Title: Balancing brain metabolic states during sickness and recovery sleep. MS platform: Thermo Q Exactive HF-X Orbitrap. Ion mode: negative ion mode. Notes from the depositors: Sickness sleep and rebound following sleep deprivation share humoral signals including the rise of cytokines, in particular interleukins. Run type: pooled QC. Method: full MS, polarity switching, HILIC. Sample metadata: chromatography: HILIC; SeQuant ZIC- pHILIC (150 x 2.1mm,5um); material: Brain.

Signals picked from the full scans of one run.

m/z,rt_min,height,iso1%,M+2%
121.041,2.70,3.7e6,-,-
120.057,2.70,1.1e6,-,-
109.041,2.72,2.5e6,-,-
93.034,2.74,4.1e6,-,-
129.092,2.74,2.3e6,-,-
239.140,2.80,5.2e5,-,-
121.041,2.82,5.0e6,-,-
124.051,2.82,2.0e6,-,-
111.056,2.82,1.5e6,-,-
81.046,2.82,1.5e6,-,-
135.068,2.82,1.2e6,-,-
161.083,2.82,1.1e6,-,-
97.041,2.82,9.9e5,-,-
123.067,2.82,7.9e5,-,-
106.039,2.82,6.5e5,-,-
100.040,2.82,4.5e5,-,-
116.934,2.82,4.4e5,-,-
119.025,2.82,3.9e5,-,-
110.044,2.82,3.9e5,-,-
187.074,2.82,3.3e5,-,-
143.036,2.82,3.1e5,-,-
200.058,2.82,3.0e5,-,-
117.046,2.82,3.0e5,-,-
182.013,2.85,2.9e6,-,-
107.037,2.85,1.7e6,-,-
265.148,2.85,1.6e6,13,-
166.994,2.85,1.4e6,-,-
190.054,2.85,1.4e6,23,-
311.168,2.85,1.3e6,-,-
325.184,2.85,1.2e6,19,-
154.087,2.85,1.2e6,-,-
524.278,2.85,8.4e5,34,-
478.294,2.85,7.2e5,24,-
500.278,2.85,6.4e5,-,-
480.309,2.85,4.6e5,-,-
279.163,2.85,4.5e5,-,-
165.019,2.85,4.2e5,-,-
293.180,2.85,3.0e5,-,-
275.169,2.85,3.0e5,-,-
132.057,2.87,5.0e6,8,16
82.041,2.87,4.6e6,-,-
92.025,2.87,4.4e6,-,-
120.057,2.87,4.3e6,6,3
133.051,2.87,4.1e6,-,-
131.036,2.87,3.3e6,-,-
121.052,2.87,3.3e6,4,-
130.041,2.87,3.1e6,6,-
163.062,2.87,3.0e6,8,-
105.046,2.87,2.7e6,-,-
186.078,2.87,2.7e6,-,-
136.051,2.87,2.7e6,-,-
147.068,2.87,2.7e6,-,-
118.041,2.87,2.3e6,-,-
148.052,2.87,2.3e6,-,-
134.036,2.87,2.2e6,-,-
171.068,2.87,2.1e6,-,-
157.052,2.87,2.0e6,-,-
150.067,2.87,1.8e6,-,-
122.036,2.87,1.8e6,-,-
110.036,2.87,1.7e6,-,-
112.985,2.87,1.6e6,-,-
172.063,2.87,1.6e6,-,-
138.067,2.87,1.6e6,-,-
99.020,2.87,1.4e6,-,-
107.025,2.87,1.4e6,-,-
76.988,2.87,1.4e6,-,-
144.057,2.87,1.3e6,-,-
82.030,2.87,1.2e6,-,-
177.078,2.87,1.2e6,-,-
68.014,2.87,1.2e6,-,-
173.083,2.87,1.2e6,-,-
90.010,2.87,1.2e6,-,-
96.057,2.87,1.1e6,-,-
126.031,2.87,1.1e6,-,-
108.057,2.87,1.1e6,-,-
213.089,2.87,1.1e6,-,-
108.020,2.87,1.0e6,-,-
162.067,2.87,1.0e6,-,-
137.940,2.87,1.0e6,-,-
134.072,2.87,9.6e5,-,-
198.078,2.87,9.5e5,-,-
175.062,2.87,9.5e5,-,-
146.072,2.87,9.5e5,-,-
86.025,2.87,9.2e5,-,-
116.025,2.87,9.2e5,-,-
162.078,2.87,8.5e5,-,-
189.078,2.87,8.5e5,-,-
104.025,2.87,8.4e5,-,-
69.009,2.87,8.2e5,-,-
200.094,2.87,7.9e5,-,-
116.928,2.87,7.6e5,-,-
93.009,2.87,7.2e5,-,-
174.078,2.87,6.4e5,-,-
98.025,2.87,6.4e5,-,-
184.063,2.87,6.0e5,-,-
160.062,2.87,5.9e5,-,-
190.073,2.87,5.7e5,-,-
146.036,2.87,5.7e5,-,-
114.020,2.87,5.6e5,-,-
161.047,2.87,5.6e5,-,-
